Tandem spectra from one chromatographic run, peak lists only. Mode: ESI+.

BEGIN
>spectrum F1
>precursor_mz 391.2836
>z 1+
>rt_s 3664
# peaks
113.1386 , 40
149.0634 , 100
150.1799 , 2
167.0643 , 18
168.1234 , 1
261.1333 , 18
279.2520 , 99
280.0746 , 2
END

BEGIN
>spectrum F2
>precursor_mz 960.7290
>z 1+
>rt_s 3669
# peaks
551.6722 , 5
575.6371 , 6
577.7225 , 4
600.9352 , 2
601.7167 , 2
618.7203 , 34
636.7129 , 8
653.6001 , 1
669.6708 , 2
780.8496 , 2
798.9907 , 2
891.9231 , 2
900.6615 , 3
907.8298 , 3
909.8856 , 3
925.2422 , 2
925.9541 , 5
941.9497 , 3
942.8766 , 100
943.8645 , 6
END

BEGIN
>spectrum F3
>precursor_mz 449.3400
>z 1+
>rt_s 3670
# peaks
99.1353 , 16
123.1415 , 16
125.1627 , 16
142.1503 , 75
168.1537 , 9
180.9073 , 9
193.1849 , 8
239.3015 , 10
247.2631 , 9
253.2433 , 12
288.8637 , 13
289.6956 , 49
291.2935 , 100
308.2859 , 26
309.3170 , 74
313.3771 , 9
321.2921 , 19
325.3533 , 12
371.3658 , 16
389.3015 , 51
393.4159 , 30
403.4507 , 19
413.6699 , 52
419.1035 , 35
420.0496 , 34
430.3063 , 11
433.4636 , 20
END

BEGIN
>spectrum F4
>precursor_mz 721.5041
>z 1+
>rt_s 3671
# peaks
166.0761 , 1
184.0561 , 100
184.9991 , 13
439.4990 , 2
537.5555 , 1
551.6824 , 1
580.8734 , 4
606.6924 , 4
608.3501 , 1
623.6936 , 6
645.7729 , 1
661.2866 , 2
663.6523 , 3
675.7826 , 3
685.9713 , 2
686.7087 , 1
702.8756 , 4
703.7169 , 8
704.9789 , 3
END

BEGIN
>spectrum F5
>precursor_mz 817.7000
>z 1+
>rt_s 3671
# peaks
104.1063 , 2
124.9997 , 3
184.0732 , 100
185.0769 , 26
186.0774 , 21
187.0809 , 4
612.6140 , 1
END

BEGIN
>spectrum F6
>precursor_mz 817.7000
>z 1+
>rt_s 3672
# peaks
184.0942 , 100
185.0992 , 42
186.0988 , 38
187.1389 , 10
550.7122 , 1
577.7308 , 1
604.8827 , 2
630.7299 , 3
631.7914 , 2
632.6758 , 11
655.9376 , 4
676.0125 , 2
676.8380 , 2
689.5099 , 2
693.8129 , 1
719.6937 , 1
728.2408 , 1
732.5790 , 1
751.5376 , 1
757.0581 , 1
757.8046 , 3
758.8042 , 5
774.0469 , 2
774.8026 , 2
783.1680 , 1
785.9825 , 1
787.7357 , 3
788.9056 , 6
795.7780 , 4
796.3843 , 2
797.9374 , 1
799.8392 , 48
800.8395 , 4
802.0090 , 1
808.6866 , 5
809.3752 , 1
END

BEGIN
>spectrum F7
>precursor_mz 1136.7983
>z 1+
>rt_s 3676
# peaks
436.5235 , 13
448.4697 , 11
478.5506 , 11
485.4398 , 19
498.6968 , 11
508.0945 , 11
510.4355 , 16
514.5071 , 27
530.5923 , 35
534.5264 , 13
536.6942 , 13
537.5321 , 12
553.6847 , 20
681.7909 , 11
689.7175 , 10
750.8348 , 15
751.6353 , 15
758.7087 , 10
763.6130 , 9
800.8832 , 10
814.7644 , 10
852.8833 , 15
921.5831 , 10
939.0686 , 11
945.0524 , 19
979.6641 , 12
1009.2495 , 11
1016.9379 , 19
1019.1512 , 18
1061.2430 , 17
1072.6368 , 11
1074.0370 , 10
1078.0510 , 36
1104.9646 , 12
1109.6771 , 24
1118.9435 , 100
END

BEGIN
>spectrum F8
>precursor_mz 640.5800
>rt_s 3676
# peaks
95.0859 , 10
128.0681 , 6
155.9286 , 6
187.0507 , 5
231.7957 , 5
255.2314 , 17
262.2525 , 26
264.2679 , 15
273.2872 , 7
283.2631 , 100
284.2670 , 23
311.2945 , 38
312.2998 , 23
313.2996 , 12
323.9941 , 6
335.3326 , 8
336.3323 , 7
340.2879 , 7
355.3488 , 6
365.3261 , 5
445.1028 , 7
451.2015 , 6
457.3053 , 8
468.7847 , 6
512.9028 , 6
521.9761 , 7
584.4300 , 9
637.5059 , 7
END

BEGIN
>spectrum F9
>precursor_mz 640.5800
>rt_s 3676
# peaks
312.3825 , 5
313.3916 , 2
339.3697 , 34
341.3868 , 40
342.3416 , 4
457.4846 , 1
458.4509 , 1
577.6508 , 2
580.7513 , 2
581.4966 , 2
582.7980 , 4
583.6847 , 1
584.6821 , 4
603.8228 , 2
604.8461 , 5
605.7024 , 71
606.5751 , 2
610.8360 , 1
622.7851 , 27
623.7097 , 100
624.7596 , 3
END

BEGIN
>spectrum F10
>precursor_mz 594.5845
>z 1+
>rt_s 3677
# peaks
576.6962 , 100
577.7109 , 24
END

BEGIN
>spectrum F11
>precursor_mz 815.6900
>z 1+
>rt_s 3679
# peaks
184.1049 , 100
185.0948 , 27
186.1214 , 8
630.7875 , 1
797.8229 , 28
END

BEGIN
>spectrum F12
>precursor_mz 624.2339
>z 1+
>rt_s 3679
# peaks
147.0653 , 4
149.0448 , 50
167.0552 , 11
207.0317 , 7
209.0112 , 4
221.0840 , 100
225.0426 , 78
227.0218 , 3
239.0946 , 48
281.0511 , 25
285.0083 , 1
295.1030 , 33
299.0614 , 31
313.1132 , 5
341.0168 , 3
355.0697 , 8
359.0276 , 3
369.1219 , 9
END

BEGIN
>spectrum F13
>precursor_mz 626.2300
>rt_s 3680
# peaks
147.0658 , 3
149.0446 , 64
150.0435 , 8
151.0417 , 15
167.0554 , 16
184.0712 , 3
207.0321 , 9
209.0108 , 4
221.0838 , 100
222.0843 , 26
223.0805 , 45
225.0423 , 83
226.0427 , 22
227.0387 , 37
239.0945 , 45
240.0951 , 13
241.0912 , 18
255.2315 , 43
262.2527 , 3
281.0509 , 18
282.0506 , 8
283.0484 , 13
283.2627 , 54
295.1032 , 17
296.1019 , 7
297.0997 , 15
299.0620 , 24
300.0626 , 11
301.0585 , 21
311.2939 , 42
342.2991 , 15
356.0686 , 4
357.0702 , 5
370.3322 , 22
371.1170 , 5
398.3625 , 15
END

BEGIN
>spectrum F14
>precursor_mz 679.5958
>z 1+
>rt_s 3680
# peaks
379.4056 , 6
380.3511 , 9
381.3588 , 7
382.4365 , 8
408.4210 , 8
566.4432 , 3
567.5554 , 6
573.6064 , 2
574.5947 , 10
577.8149 , 1
602.7026 , 12
603.7125 , 1
605.6400 , 1
619.7020 , 2
620.3887 , 1
621.6528 , 4
622.5964 , 20
623.5602 , 100
624.1617 , 4
624.7672 , 1
634.6442 , 1
643.8951 , 1
644.7210 , 4
661.7307 , 22
662.6804 , 35
END

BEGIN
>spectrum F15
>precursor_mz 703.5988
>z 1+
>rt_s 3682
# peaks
184.0814 , 100
335.3409 , 1
340.3417 , 3
364.3330 , 17
365.4047 , 15
391.4423 , 3
562.7295 , 2
567.8688 , 1
585.5363 , 2
605.6912 , 1
631.6530 , 1
643.6584 , 2
645.5479 , 1
647.6577 , 3
667.8155 , 3
685.0362 , 4
685.8648 , 31
686.8553 , 4
694.4214 , 1
695.6869 , 2
END

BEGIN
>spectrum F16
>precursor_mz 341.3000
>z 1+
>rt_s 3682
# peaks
79.0881 , 4
89.1053 , 3
95.1086 , 32
111.1528 , 26
121.1271 , 4
123.1242 , 20
135.1537 , 3
137.0816 , 19
139.1762 , 4
153.0883 , 3
165.1521 , 6
179.1244 , 4
249.2290 , 15
281.2914 , 3
285.3564 , 100
286.3398 , 3
END

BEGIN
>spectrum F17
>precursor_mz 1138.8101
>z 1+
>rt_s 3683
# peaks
431.9481 , 13
488.3208 , 8
499.5700 , 15
504.5640 , 9
512.4995 , 10
516.5294 , 27
528.5436 , 21
531.6287 , 21
532.5084 , 15
539.4438 , 27
556.6246 , 10
613.2120 , 10
716.6632 , 13
756.8732 , 18
775.5814 , 10
778.7721 , 22
814.7451 , 10
824.0576 , 15
854.2362 , 13
856.6395 , 9
867.9717 , 13
870.8595 , 9
876.9645 , 11
897.8840 , 9
954.0122 , 10
964.9673 , 24
999.0634 , 12
1040.9434 , 16
1061.0940 , 14
1078.8992 , 12
1079.9042 , 20
1086.0110 , 11
1103.1438 , 16
1120.1575 , 11
1121.2920 , 100
1122.2118 , 24
END

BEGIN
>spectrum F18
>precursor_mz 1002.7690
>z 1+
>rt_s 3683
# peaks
339.3915 , 2
373.4015 , 2
375.2877 , 5
392.4045 , 2
401.3029 , 3
419.3909 , 3
420.3662 , 5
477.6929 , 3
555.3155 , 2
577.6094 , 7
601.8114 , 16
603.7323 , 7
623.8058 , 2
629.8210 , 2
639.7622 , 3
651.8461 , 5
663.7635 , 2
667.7490 , 2
669.3018 , 2
685.7509 , 3
733.6494 , 2
734.6008 , 2
833.8339 , 2
842.7963 , 3
884.9072 , 3
922.8728 , 2
927.0955 , 3
942.9788 , 3
944.9333 , 2
950.0027 , 4
966.9218 , 3
967.9078 , 10
970.8982 , 5
974.7689 , 3
984.9348 , 100
986.0245 , 5
END

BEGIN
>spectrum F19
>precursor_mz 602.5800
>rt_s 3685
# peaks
135.1277 , 4
149.1599 , 2
177.2128 , 1
247.3116 , 7
265.3181 , 34
266.3289 , 1
282.3409 , 6
321.3333 , 7
323.3392 , 1
338.4193 , 2
339.3933 , 8
511.7371 , 2
529.6681 , 8
530.6385 , 1
547.7064 , 2
572.7118 , 13
584.7145 , 100
585.6917 , 8
END

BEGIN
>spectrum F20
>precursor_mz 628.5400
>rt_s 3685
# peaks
157.1942 , 2
161.1076 , 2
171.1237 , 2
185.1363 , 2
189.1377 , 1
199.2268 , 1
203.2222 , 4
221.1184 , 3
222.1084 , 2
223.0885 , 4
227.2126 , 2
259.2954 , 1
269.2815 , 13
270.2713 , 14
287.2890 , 11
288.2773 , 10
295.2687 , 1
296.1856 , 2
297.1462 , 5
298.1643 , 2
325.3334 , 2
326.3102 , 4
341.3675 , 100
342.3761 , 99
343.3252 , 7
344.4271 , 8
359.3479 , 1
371.2090 , 4
372.2459 , 2
373.2193 , 2
396.4157 , 3
447.2012 , 2
536.6480 , 3
554.7441 , 2
572.6760 , 2
611.0303 , 22
END

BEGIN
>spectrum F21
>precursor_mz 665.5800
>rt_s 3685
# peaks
108.0017 , 4
160.9879 , 4
179.8384 , 4
189.7702 , 5
247.1081 , 5
310.2801 , 8
311.2966 , 10
312.2999 , 9
341.3033 , 6
342.3069 , 11
343.3100 , 15
359.2120 , 4
378.7567 , 5
495.2649 , 6
496.2687 , 36
497.2709 , 54
552.3314 , 40
553.3333 , 100
608.3924 , 7
609.3969 , 66
648.5388 , 6
649.1652 , 4
END

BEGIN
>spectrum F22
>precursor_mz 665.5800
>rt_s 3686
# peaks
269.2271 , 1
271.2889 , 1
272.2978 , 1
287.2553 , 3
288.2702 , 7
289.2527 , 3
310.3723 , 1
311.3645 , 2
341.3415 , 14
342.3714 , 33
343.3371 , 31
344.3406 , 16
362.3262 , 3
363.3572 , 4
364.3618 , 4
552.3292 , 3
553.4639 , 6
607.7032 , 2
608.5638 , 16
609.5215 , 70
629.7338 , 1
630.6777 , 19
647.6700 , 16
648.6874 , 100
649.6451 , 2
END

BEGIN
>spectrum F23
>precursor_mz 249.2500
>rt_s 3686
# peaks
118.1227 , 33
132.1382 , 100
END

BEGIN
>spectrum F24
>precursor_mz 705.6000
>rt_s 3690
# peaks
184.0393 , 100
185.0780 , 9
186.1906 , 3
313.3225 , 4
351.3198 , 2
364.2830 , 4
365.3061 , 3
366.2916 , 2
367.4247 , 2
390.9312 , 2
392.3893 , 14
393.2852 , 13
423.4080 , 2
449.4489 , 2
477.4156 , 1
536.4633 , 2
563.9284 , 2
564.6979 , 6
576.7463 , 2
585.4942 , 2
592.7798 , 3
603.7860 , 3
607.6783 , 2
614.6832 , 2
629.7269 , 2
645.5547 , 4
646.7485 , 1
647.6008 , 3
659.5629 , 2
661.5445 , 1
669.7465 , 3
670.6630 , 2
673.7769 , 3
687.0519 , 3
687.6814 , 39
688.7417 , 9
END

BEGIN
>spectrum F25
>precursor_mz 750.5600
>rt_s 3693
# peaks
124.9997 , 1
146.9815 , 4
184.0730 , 100
185.0766 , 26
186.0773 , 11
361.2742 , 3
387.2888 , 5
451.3391 , 1
626.5829 , 46
750.5703 , 17
END

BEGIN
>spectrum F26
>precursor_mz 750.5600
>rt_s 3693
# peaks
184.1163 , 27
185.1000 , 10
186.0753 , 2
361.3671 , 8
364.3300 , 24
366.4170 , 4
387.4106 , 9
390.3861 , 29
449.4889 , 3
451.4431 , 6
477.5598 , 2
603.7202 , 10
604.8177 , 1
609.6989 , 13
626.7560 , 100
627.6401 , 3
652.8379 , 2
663.6434 , 2
706.7815 , 1
707.6130 , 1
715.9283 , 1
731.9199 , 1
732.7616 , 14
733.8022 , 4
END

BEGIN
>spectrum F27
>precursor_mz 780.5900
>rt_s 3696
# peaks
184.1500 , 2
361.3798 , 20
364.4043 , 3
389.4208 , 21
391.8005 , 2
392.4187 , 57
420.4486 , 100
481.5553 , 1
605.8405 , 1
639.8138 , 5
721.6873 , 4
737.7764 , 1
762.7397 , 23
END

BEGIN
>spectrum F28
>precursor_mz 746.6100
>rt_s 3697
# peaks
184.1070 , 100
184.9697 , 5
378.4498 , 2
379.3757 , 2
380.3319 , 2
478.5286 , 1
506.5040 , 1
605.6400 , 82
606.3971 , 2
703.6924 , 3
728.0560 , 1
728.7734 , 7
729.7406 , 2
END

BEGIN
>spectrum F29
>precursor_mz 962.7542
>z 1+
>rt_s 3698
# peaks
282.3342 , 100
551.6275 , 10
552.7483 , 5
553.6576 , 5
575.6639 , 9
577.6592 , 86
583.6777 , 7
599.5779 , 5
601.8123 , 8
603.7740 , 9
606.7780 , 9
607.7881 , 9
611.5770 , 6
629.6178 , 16
638.8283 , 12
645.7587 , 6
655.6508 , 19
671.6500 , 9
681.7513 , 8
773.9054 , 5
795.8573 , 5
827.8302 , 15
875.9978 , 6
893.9933 , 36
902.2786 , 5
902.9823 , 21
903.9581 , 5
904.9664 , 6
909.9563 , 9
911.8875 , 23
926.7344 , 5
927.9019 , 22
930.9310 , 14
944.1140 , 8
944.9690 , 43
945.8995 , 16
END

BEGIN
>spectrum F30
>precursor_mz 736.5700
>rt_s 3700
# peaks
124.9997 , 1
184.0730 , 100
185.0766 , 24
186.0774 , 10
264.2689 , 1
426.3177 , 2
736.5750 , 4
END

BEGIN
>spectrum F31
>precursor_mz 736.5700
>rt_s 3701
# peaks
184.1093 , 100
185.0869 , 31
186.0975 , 12
186.9301 , 1
435.4420 , 4
437.4557 , 7
439.4809 , 4
463.5593 , 2
479.4163 , 1
497.5201 , 1
498.5983 , 1
551.6414 , 2
577.7906 , 1
603.6823 , 15
612.7911 , 15
678.7659 , 1
701.7549 , 4
717.9490 , 1
718.8312 , 6
719.7369 , 5
END

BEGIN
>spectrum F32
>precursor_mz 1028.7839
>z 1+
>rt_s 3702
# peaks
339.3519 , 6
376.4304 , 5
402.3798 , 10
417.3969 , 5
426.4113 , 13
577.6995 , 52
579.7220 , 12
601.8037 , 8
603.7729 , 20
605.7073 , 29
623.6777 , 6
627.6550 , 12
637.6463 , 6
647.9352 , 6
648.8169 , 13
649.6956 , 12
651.6053 , 6
665.6852 , 7
668.7778 , 7
723.6179 , 15
747.6842 , 20
784.9672 , 5
788.6405 , 9
868.8745 , 7
882.8870 , 6
888.1562 , 5
930.8820 , 14
953.0757 , 5
958.0098 , 6
968.9944 , 9
969.9398 , 6
992.6732 , 14
994.0087 , 12
996.9891 , 5
1010.9978 , 100
1012.0848 , 8
END

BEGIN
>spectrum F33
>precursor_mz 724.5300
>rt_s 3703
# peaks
167.2113 , 1
209.2108 , 1
237.2685 , 3
333.3924 , 47
333.9998 , 3
340.0847 , 44
350.1171 , 2
352.1375 , 2
361.4363 , 1
362.4191 , 1
364.3627 , 8
365.4072 , 5
608.8778 , 2
627.7054 , 4
666.6639 , 3
669.7582 , 3
705.7413 , 1
706.8406 , 8
707.8788 , 25
708.5062 , 100
709.2327 , 1
END

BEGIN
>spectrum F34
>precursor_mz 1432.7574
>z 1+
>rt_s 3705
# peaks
457.3849 , 11
496.3602 , 9
524.8540 , 15
633.7826 , 15
725.6313 , 18
776.7938 , 19
806.5696 , 19
809.7153 , 14
822.6010 , 13
836.0730 , 28
844.7131 , 32
884.7296 , 18
911.8236 , 36
944.7435 , 15
956.9792 , 10
979.9974 , 17
997.3187 , 15
1048.9185 , 13
1058.8890 , 34
1072.1434 , 12
1081.5970 , 31
1094.4064 , 14
1169.1072 , 38
1193.3271 , 11
1222.9423 , 32
1227.0334 , 14
1228.2474 , 11
1265.9481 , 17
1292.2557 , 19
1309.3956 , 25
1334.5841 , 14
1373.2657 , 16
1374.1653 , 15
1401.3351 , 16
1414.1790 , 46
1415.2592 , 100
END

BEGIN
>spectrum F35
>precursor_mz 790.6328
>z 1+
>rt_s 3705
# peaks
184.0581 , 100
185.0793 , 15
186.1064 , 7
491.4839 , 3
493.7289 , 2
506.5105 , 1
601.7970 , 2
605.6310 , 44
606.5743 , 1
649.6459 , 8
747.3054 , 3
755.8132 , 1
771.7208 , 2
772.9150 , 9
773.7485 , 4
END

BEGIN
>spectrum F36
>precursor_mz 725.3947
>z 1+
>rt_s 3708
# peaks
340.0346 , 25
341.0488 , 7
351.3876 , 40
352.3888 , 100
369.4329 , 2
628.6852 , 1
707.1638 , 1
707.9893 , 6
708.8258 , 19
709.4882 , 68
710.4254 , 1
END

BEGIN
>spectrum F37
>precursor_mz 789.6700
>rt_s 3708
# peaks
184.1312 , 100
185.1198 , 16
186.0737 , 4
770.9103 , 3
771.8904 , 13
END

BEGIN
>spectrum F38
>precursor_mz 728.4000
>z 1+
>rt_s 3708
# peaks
182.2070 , 1
238.2679 , 3
334.3578 , 20
340.1833 , 7
341.0692 , 3
342.1324 , 24
343.1384 , 7
351.3745 , 38
352.4109 , 89
364.4228 , 7
390.3718 , 6
392.4385 , 10
463.3926 , 2
484.5906 , 1
553.7629 , 2
567.9589 , 2
587.7369 , 2
596.9268 , 2
597.8612 , 11
610.9159 , 4
630.7288 , 2
668.8293 , 2
669.6497 , 3
670.5055 , 1
699.4724 , 2
709.0712 , 2
710.1169 , 10
711.4083 , 100
713.4053 , 2
END

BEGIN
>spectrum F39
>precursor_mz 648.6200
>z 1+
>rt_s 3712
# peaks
538.5686 , 1
550.7001 , 1
556.6192 , 9
574.6524 , 7
592.6356 , 1
612.7043 , 5
613.6426 , 1
628.8328 , 1
630.6968 , 100
631.5568 , 8
END

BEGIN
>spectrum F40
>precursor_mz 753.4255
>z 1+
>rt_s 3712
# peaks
361.3926 , 5
362.3846 , 9
363.3154 , 21
364.3083 , 44
365.3057 , 33
366.3706 , 14
389.3945 , 6
390.3210 , 12
391.4172 , 21
392.3114 , 65
393.3673 , 38
394.2971 , 18
416.4790 , 4
453.3713 , 3
479.5745 , 4
481.3992 , 84
551.5970 , 27
571.6216 , 8
578.7394 , 4
579.6768 , 4
608.8635 , 5
611.6865 , 3
612.7169 , 8
613.6488 , 100
614.2723 , 3
629.7896 , 10
630.7012 , 8
656.8103 , 6
694.6841 , 10
695.5548 , 57
696.1934 , 4
710.7118 , 8
711.7021 , 6
735.7325 , 10
736.7131 , 55
737.7686 , 10
END

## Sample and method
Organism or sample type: Mus musculus; MERS coronavirus
Mass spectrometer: LTQ Orbitrap Velos
Time: day 4
Strain: C57BL/6J-hDPP4
Treatment: icMERS-CoV MA1 infection, 5x10^6 pfu
Material: lung
Method: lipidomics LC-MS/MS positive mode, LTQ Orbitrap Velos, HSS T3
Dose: 5x10^6 pfu
Project: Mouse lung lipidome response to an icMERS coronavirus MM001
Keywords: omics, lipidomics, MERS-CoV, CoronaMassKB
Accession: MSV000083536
